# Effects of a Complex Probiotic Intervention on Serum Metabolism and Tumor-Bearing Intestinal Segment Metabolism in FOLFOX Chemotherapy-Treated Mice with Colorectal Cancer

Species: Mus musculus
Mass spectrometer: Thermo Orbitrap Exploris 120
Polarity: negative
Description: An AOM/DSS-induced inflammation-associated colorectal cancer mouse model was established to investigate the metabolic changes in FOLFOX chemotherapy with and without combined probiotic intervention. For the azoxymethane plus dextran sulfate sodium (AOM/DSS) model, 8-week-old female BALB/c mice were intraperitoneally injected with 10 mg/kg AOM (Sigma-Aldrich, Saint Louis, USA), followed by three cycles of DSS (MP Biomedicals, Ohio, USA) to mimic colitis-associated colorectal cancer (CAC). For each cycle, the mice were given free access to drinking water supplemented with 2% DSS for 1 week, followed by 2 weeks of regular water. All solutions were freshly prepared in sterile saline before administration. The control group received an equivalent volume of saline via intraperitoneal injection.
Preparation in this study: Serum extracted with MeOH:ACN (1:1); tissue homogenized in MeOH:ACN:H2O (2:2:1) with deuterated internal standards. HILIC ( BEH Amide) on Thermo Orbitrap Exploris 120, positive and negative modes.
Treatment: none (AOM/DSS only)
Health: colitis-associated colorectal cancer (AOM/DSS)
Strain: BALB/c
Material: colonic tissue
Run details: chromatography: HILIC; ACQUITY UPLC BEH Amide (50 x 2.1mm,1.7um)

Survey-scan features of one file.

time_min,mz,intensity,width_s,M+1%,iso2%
1.86,488.089,2.3e5,12,-,-
1.86,90.059,2.3e5,3,-,-
1.86,421.192,1.7e5,3,-,-
1.86,1138.848,1.6e5,3,-,-
1.86,647.305,1.5e5,3,-,-
1.86,208.001,1.4e5,20,-,-
1.86,211.108,1.3e5,9,-,-
1.87,152.023,1.6e6,4,-,-
1.87,574.298,1.3e6,3,-,-
1.87,586.298,9.8e5,3,-,-
1.87,610.296,8.1e5,3,-,-
1.87,250.950,7.2e5,5,-,-
1.87,537.232,7.0e5,4,-,-
1.87,616.344,6.1e5,3,-,-
1.87,806.497,5.2e5,6,-,-
1.87,275.008,4.7e5,4,-,-
1.87,777.574,3.9e5,3,-,-
1.87,606.375,2.9e5,3,-,-
1.87,782.498,2.8e5,7,52,-
1.87,250.057,2.1e5,3,-,-
1.87,104.034,1.7e5,7,-,-
1.87,759.515,1.6e5,7,-,-
1.87,297.242,1.5e5,116,-,-
1.87,285.269,1.3e5,3,-,-
1.87,113.035,1.2e5,5,-,-
1.87,362.049,1.2e5,3,-,-
1.87,962.561,1.1e5,3,-,-
1.88,675.391,1.0e6,3,-,-
1.88,521.259,9.2e5,5,25,-
1.88,558.328,8.9e5,4,-,-
1.88,303.058,7.7e5,3,-,-
1.88,779.589,5.9e5,3,-,-
1.88,452.276,5.7e5,3,-,-
1.88,325.040,5.2e5,3,-,-
1.88,261.090,4.5e5,4,-,-
1.88,957.627,4.1e5,6,-,-
1.88,832.507,4.0e5,5,-,-
1.88,414.125,3.6e5,4,-,-
1.88,680.351,3.5e5,3,-,-
1.88,508.338,3.4e5,3,-,-
1.88,831.498,3.2e5,3,-,-
1.88,985.657,2.9e5,3,-,-
1.88,324.086,2.4e5,3,-,-
1.88,119.034,1.7e5,15,-,-
1.88,115.998,1.7e5,18,-,-
1.88,284.124,1.6e5,12,-,-
1.90,79.957,8.6e5,51,-,-
1.90,583.335,7.3e5,3,-,-
1.90,596.427,5.1e5,2,-,-
1.90,158.082,3.8e5,3,-,-
1.90,148.040,2.3e5,24,-,-
1.90,696.370,1.1e5,4,-,-
1.91,419.105,1.4e6,3,-,-
1.91,790.434,1.3e6,3,-,-
1.91,365.049,1.2e6,3,-,-
1.91,807.498,1.0e6,3,64,28
1.91,441.087,9.6e5,3,-,-
1.91,524.276,7.9e5,3,-,-
1.91,594.411,7.6e5,3,-,-
1.91,578.344,6.2e5,4,-,-
1.91,325.107,6.1e5,3,-,-
1.91,171.040,6.0e5,7,-,-
1.91,506.323,4.3e5,3,-,-
1.91,457.060,4.1e5,3,-,-
1.91,853.433,3.6e5,3,-,-
1.91,784.510,2.7e5,5,-,-
1.91,728.360,1.9e5,3,-,-
1.91,127.051,1.7e5,5,-,-
1.91,268.030,1.4e5,7,-,-
1.92,573.105,1.4e6,3,24,-
1.92,825.398,1.3e6,3,-,-
1.92,303.049,1.3e6,5,-,-
1.92,730.377,1.2e6,3,46,-
1.92,571.128,1.1e6,3,23,-
1.92,235.108,1.0e6,3,-,-
1.92,825.213,8.0e5,3,34,-
1.92,305.046,4.8e5,4,-,-
1.92,556.321,4.7e5,3,-,-
1.92,366.104,4.4e5,3,-,-
1.92,841.186,4.3e5,3,-,-
1.92,592.396,4.0e5,3,-,-
1.92,636.102,3.8e5,3,-,-
1.92,620.129,3.7e5,4,-,-
1.92,760.511,3.3e5,3,-,-
1.92,321.049,2.3e5,10,-,-
1.93,352.123,1.3e6,7,-,-
1.93,135.032,7.0e5,3,-,-
1.93,1071.312,4.6e5,3,-,-
1.93,281.050,4.2e5,7,-,-
1.93,363.187,4.1e5,3,-,-
1.93,280.066,3.6e5,7,-,-
1.93,300.191,3.5e5,4,-,-
1.93,290.059,2.1e5,7,-,-
1.93,647.162,2.0e5,3,-,-
1.93,270.108,2.0e5,10,-,-
1.94,837.434,1.5e6,3,-,-
1.94,864.471,1.4e6,2,-,-
1.94,632.341,7.5e5,3,-,-
1.94,552.328,3.7e5,3,-,-
1.94,810.417,2.9e5,3,-,-
1.94,293.149,1.8e5,7,-,-
1.94,352.088,1.8e5,3,-,-
1.94,485.085,1.7e5,8,-,-
1.95,179.055,1.4e6,4,-,-
1.95,265.118,1.4e6,3,14,-
1.95,395.059,1.4e6,5,17,-
1.95,746.371,7.8e5,3,49,-
1.95,494.360,6.3e5,3,-,-
1.95,291.056,5.4e5,4,25,-
1.95,453.164,5.2e5,3,-,-
1.95,221.011,5.2e5,4,-,-
1.95,307.033,4.7e5,3,-,-
1.95,582.341,3.9e5,3,-,-
1.95,658.391,3.5e5,3,-,-
1.95,469.104,2.6e5,4,-,-
1.95,791.589,2.3e5,5,-,-
1.95,189.055,2.3e5,3,-,-
1.95,507.072,1.4e5,4,-,-
1.95,279.222,1.1e5,3,-,-
1.96,217.011,1.5e6,5,-,-
1.96,492.343,1.3e6,3,29,-
1.96,277.023,4.7e5,7,-,-
1.96,261.045,3.9e5,9,-,-
1.96,390.168,3.8e5,3,-,-
1.96,174.001,3.8e5,11,-,-
1.96,115.021,3.3e5,5,-,-
1.96,760.424,2.7e5,3,-,-
1.97,811.419,1.4e6,3,42,-
1.97,516.320,1.0e6,3,-,-
1.97,215.139,1.0e6,3,-,-
1.97,552.365,6.7e5,3,-,-
1.97,476.276,6.5e5,5,-,-
1.97,490.328,5.8e5,3,-,-
1.97,682.388,5.0e5,2,-,-
1.97,579.375,4.9e5,2,-,-
1.97,488.312,3.2e5,3,-,-
1.97,273.127,2.9e5,3,-,-
1.97,166.061,1.5e5,46,-,-
1.97,360.109,1.5e5,7,-,-
1.97,438.124,1.0e5,3,-,-
1.98,945.664,1.5e6,2,-,-
1.98,171.027,1.3e6,11,9,-
1.98,145.050,1.0e6,3,-,-
1.98,720.356,7.7e5,3,-,-
1.98,293.113,4.9e5,3,-,-
1.98,187.001,4.8e5,10,-,-
1.98,746.408,3.9e5,3,-,-
1.98,187.050,3.6e5,5,-,-
1.98,275.057,2.8e5,9,-,-
1.98,493.303,2.4e5,6,-,-
1.98,494.323,2.0e5,5,-,-
1.98,655.356,2.0e5,3,-,-
1.99,527.308,1.5e6,3,-,-
1.99,122.024,1.0e6,3,-,-
1.99,549.290,1.0e6,3,-,-
1.99,556.360,9.8e5,2,-,-
1.99,541.325,9.1e5,3,-,-
1.99,450.261,7.9e5,3,-,-
1.99,576.326,7.8e5,3,36,-
1.99,529.324,6.8e5,3,-,-
1.99,565.263,6.1e5,3,-,-
1.99,616.345,5.3e5,3,-,-
1.99,943.649,5.0e5,3,34,-
1.99,592.299,4.9e5,2,-,-
1.99,546.315,3.9e5,2,-,-
1.99,1000.472,3.7e5,4,-,-
1.99,161.035,1.7e5,10,-,-
1.99,809.402,1.5e5,3,-,-
1.99,267.232,1.3e5,11,-,-
1.99,111.008,1.2e5,7,-,-
2.01,190.051,1.2e6,7,-,-
2.01,450.296,7.3e5,3,-,-
2.01,468.305,6.1e5,5,-,-
2.01,353.054,3.0e5,13,-,-
2.01,380.140,2.9e5,3,-,-
2.01,210.037,2.8e5,11,-,-
2.01,917.636,1.9e5,4,-,-
2.01,97.004,1.7e5,12,-,-
2.02,542.344,9.2e5,3,-,-
2.02,550.311,7.2e5,3,26,-
2.02,903.617,5.9e5,3,-,-
2.02,566.285,5.0e5,3,-,-
2.02,728.359,3.4e5,3,-,-
2.02,901.600,2.5e5,3,-,-
2.02,350.057,1.5e5,5,-,-
2.02,148.040,1.3e5,10,-,-
2.02,112.015,1.1e5,40,-,-
2.03,501.292,1.6e6,3,26,-
2.03,877.601,1.3e6,2,47,-
2.03,523.274,1.3e6,3,25,-
2.03,539.248,8.8e5,3,25,-
2.03,515.308,7.7e5,3,-,-
2.03,520.300,6.8e5,3,-,-
2.03,393.197,5.0e5,4,-,-
2.03,536.274,5.0e5,3,-,-
2.03,974.457,2.3e5,3,-,-
2.03,744.331,2.2e5,3,-,-
2.03,807.327,1.8e5,3,-,-
2.03,325.097,1.7e5,4,-,-
2.03,496.255,1.4e5,3,-,-
2.03,488.089,1.1e5,7,-,-
2.03,415.304,1.1e5,9,-,-
2.04,424.281,1.7e6,3,20,-
2.04,330.202,7.1e5,5,17,-
2.04,346.076,2.6e5,3,-,-
2.04,189.975,1.8e5,9,-,-
2.04,259.129,1.8e5,3,-,-
2.04,530.277,1.4e5,3,-,-
2.04,392.032,1.4e5,17,-,-
2.04,133.031,1.4e5,9,-,-
2.04,521.259,1.3e5,6,-,-
2.04,624.225,1.2e5,3,-,-
2.04,303.093,1.1e5,7,-,-
2.04,146.024,1.1e5,12,-,-
2.05,155.009,5.1e5,3,-,-
2.05,247.012,5.0e5,13,-,-
2.05,341.004,1.5e5,6,-,-
2.05,249.987,1.5e5,7,-,-
2.05,636.103,1.3e5,5,-,-
2.05,234.009,1.2e5,6,-,-
2.06,352.049,1.3e6,9,-,-
2.06,369.227,1.0e6,3,22,-
2.06,467.299,1.0e6,4,-,-
2.06,368.023,7.8e5,9,-,-
2.06,171.014,2.9e5,13,-,-
2.06,231.035,2.8e5,9,-,-
2.06,113.035,2.5e5,7,-,-
2.06,453.001,2.1e5,9,-,-
2.06,325.031,2.0e5,8,-,-
2.06,196.047,2.0e5,3,-,-
2.06,279.134,1.5e5,2,-,-
2.06,289.054,1.5e5,8,-,-
2.07,410.266,1.4e6,3,21,-
2.07,157.025,5.9e5,14,-,-
2.07,99.008,3.8e5,38,-,-
2.07,249.078,2.8e5,6,-,-
2.07,450.026,1.8e5,8,-,-
2.07,136.891,1.7e5,13,-,-
2.07,95.025,1.7e5,33,-,-
2.07,434.053,1.5e5,8,-,-
2.07,431.078,1.4e5,8,-,-
2.07,256.019,1.2e5,19,-,-
2.07,425.061,1.1e5,7,-,-
2.08,151.061,7.6e5,5,-,-
2.08,284.061,6.7e5,12,9,-
2.08,200.060,2.3e5,3,-,-
2.08,142.020,2.2e5,9,-,-
2.08,447.052,1.6e5,7,-,-
2.08,180.027,1.6e5,7,-,-
2.08,437.027,1.4e5,8,-,-
2.08,158.988,1.2e5,8,-,-
2.08,235.972,1.1e5,8,-,-
2.08,308.001,1.0e5,23,-,-
2.08,409.084,1.0e5,7,-,-
2.09,246.991,1.3e6,3,-,-
2.09,286.176,1.3e6,3,-,-
2.09,189.040,1.1e6,3,-,-
2.09,201.057,8.4e5,3,-,-
2.09,349.171,4.5e5,3,-,-
2.11,296.072,1.4e6,3,10,-
2.11,302.054,1.3e6,3,-,-
2.11,188.035,1.7e5,4,-,-
2.11,257.042,1.3e5,8,-,-
2.11,269.053,1.3e5,4,-,-
2.11,208.985,1.2e5,18,-,-
2.11,241.118,1.1e5,3,-,-
2.11,233.077,1.1e5,4,-,-
2.11,121.944,1.1e5,24,-,-
2.12,470.274,2.2e5,3,-,-
2.12,132.012,2.1e5,5,-,-
2.12,492.256,1.6e5,3,-,-
2.12,508.229,1.2e5,3,-,-
2.13,265.118,6.3e5,3,15,-
2.13,142.975,2.1e5,9,-,-
2.13,291.044,1.7e5,4,-,-
2.13,160.061,1.7e5,5,-,-
2.14,209.948,1.5e6,15,12,14
2.14,247.042,4.1e5,3,-,-
2.14,225.926,3.0e5,19,-,-
2.14,184.047,1.9e5,4,-,-
2.15,339.012,2.0e5,3,-,-
2.16,162.939,6.7e5,28,-,-
2.16,119.946,3.1e5,25,-,-
2.16,172.994,1.5e5,5,-,-
2.16,335.059,1.1e5,6,-,-
2.18,202.987,5.4e5,8,-,-
2.18,187.009,4.5e5,8,11,11
2.18,188.971,2.3e5,5,-,-
2.19,129.030,1.1e6,7,5,-
2.19,201.124,9.9e5,3,-,-
2.19,201.057,8.5e5,3,-,-
2.19,86.024,5.2e5,8,-,-
2.19,200.061,2.1e5,3,-,-
2.19,214.007,1.6e5,3,-,-
2.19,183.001,1.4e5,14,-,-
2.19,255.159,1.2e5,6,-,-
2.20,231.134,7.3e5,3,10,-
2.20,127.001,6.7e5,10,-,-
2.20,235.108,3.2e5,3,-,-
2.20,269.066,2.6e5,3,-,-
2.20,285.170,1.8e5,3,-,-
2.20,316.111,1.6e5,3,-,-
2.20,187.108,1.3e5,3,-,-
2.20,363.151,1.2e5,3,-,-
2.21,251.103,1.5e6,3,13,-
2.21,242.077,9.4e5,3,10,-
2.21,306.070,5.0e5,3,-,-
2.21,306.057,4.1e5,4,-,-
2.21,303.095,2.9e5,3,-,-
2.21,328.039,2.4e5,3,-,-
2.21,322.044,2.3e5,3,-,-
2.21,336.080,2.1e5,3,-,-
2.21,319.069,1.5e5,3,-,-
2.22,255.046,2.8e5,33,-,-
2.22,316.187,1.5e5,5,-,-
2.23,240.035,2.7e5,29,-,-
2.23,101.980,1.7e5,28,-,-
2.23,142.050,1.5e5,5,-,-
2.25,144.030,1.2e6,9,5,-
2.25,126.019,9.4e5,8,6,-
2.25,229.007,4.9e5,8,-,-
2.25,82.029,1.6e5,9,-,-
2.25,244.981,1.3e5,8,-,-
2.25,330.166,1.1e5,6,-,-
2.26,230.996,3.4e5,3,-,-
2.26,480.308,2.3e5,3,-,-
2.26,273.065,1.7e5,7,-,-
2.26,336.061,1.4e5,7,-,-
2.27,219.080,1.2e5,3,-,-
2.28,261.124,1.5e5,6,-,-
2.28,257.238,1.1e5,73,-,-
2.29,394.160,2.2e5,3,-,-
2.31,143.991,5.6e5,23,-,-
2.31,249.090,3.9e5,4,-,-
2.31,222.951,3.8e5,26,-,-
2.31,206.974,3.7e5,25,-,-
2.31,190.071,1.5e5,3,-,-
2.31,256.012,1.1e5,24,-,-
2.32,572.297,1.8e5,3,-,-
2.32,570.281,1.6e5,3,-,-
2.32,240.046,1.5e5,24,-,-
2.33,568.266,8.8e5,3,38,-
2.34,256.058,8.5e5,6,11,36
2.34,251.103,7.2e5,3,17,-
2.34,231.134,5.7e5,3,10,-
2.34,242.051,5.1e5,9,-,-
2.34,119.034,3.7e5,6,-,-
2.34,220.082,3.5e5,7,-,-
2.34,544.266,3.2e5,3,-,-
2.34,314.064,2.7e5,10,-,-
2.34,98.021,1.2e5,12,-,-
2.35,643.287,4.7e5,3,-,-
2.35,215.027,3.3e5,3,-,-
2.35,212.053,2.1e5,3,-,-
2.35,351.139,2.1e5,3,-,-
2.35,280.103,1.6e5,6,-,-
2.35,288.039,1.5e5,3,-,-
2.35,231.002,1.1e5,3,-,-
2.36,619.287,1.0e6,3,33,-
2.36,522.282,4.6e5,3,26,-
2.36,278.087,3.7e5,12,-,-
2.36,480.271,2.4e5,3,-,-
2.36,159.965,1.3e5,26,-,-
2.37,285.093,1.4e6,4,-,-
2.37,222.097,5.5e5,3,-,-
2.37,236.078,3.0e5,4,-,-
2.37,495.271,3.0e5,4,-,-
2.37,117.055,3.0e5,4,-,-
2.37,621.302,2.6e5,3,-,-
2.37,258.074,1.5e5,3,-,-
2.40,251.014,4.1e5,4,-,-
2.40,188.082,3.5e5,5,-,-
2.40,229.032,3.5e5,4,-,-
2.41,183.015,1.5e6,4,5,-
2.41,267.992,1.5e5,4,-,-
2.41,253.092,1.3e5,4,-,-
2.41,225.054,1.3e5,4,-,-
2.41,140.010,1.0e5,5,-,-
2.42,546.280,3.5e5,3,25,-
2.42,609.276,2.4e5,3,-,-
2.42,562.253,1.8e5,3,-,-
2.42,365.030,1.7e5,13,-,-
2.42,625.248,1.6e5,3,-,-
2.42,150.015,1.5e5,13,-,-
2.43,203.999,5.1e5,23,12,-
2.43,299.005,3.9e5,14,-,-
2.43,236.991,2.5e5,19,17,-
2.43,286.002,2.5e5,18,16,-
2.43,381.006,2.1e5,12,-,-
2.43,301.979,1.9e5,18,-,-
2.43,383.980,1.6e5,16,-,-
2.43,368.005,1.4e5,15,-,-
2.43,262.954,1.3e5,17,-,-
2.43,361.988,1.2e5,12,-,-
2.43,399.955,1.2e5,15,-,-
2.43,465.983,1.2e5,7,-,-
2.43,463.008,1.1e5,6,-,-
2.43,441.016,1.0e5,5,-,-
2.44,396.981,1.3e5,13,-,-
2.44,343.036,1.1e5,7,-,-
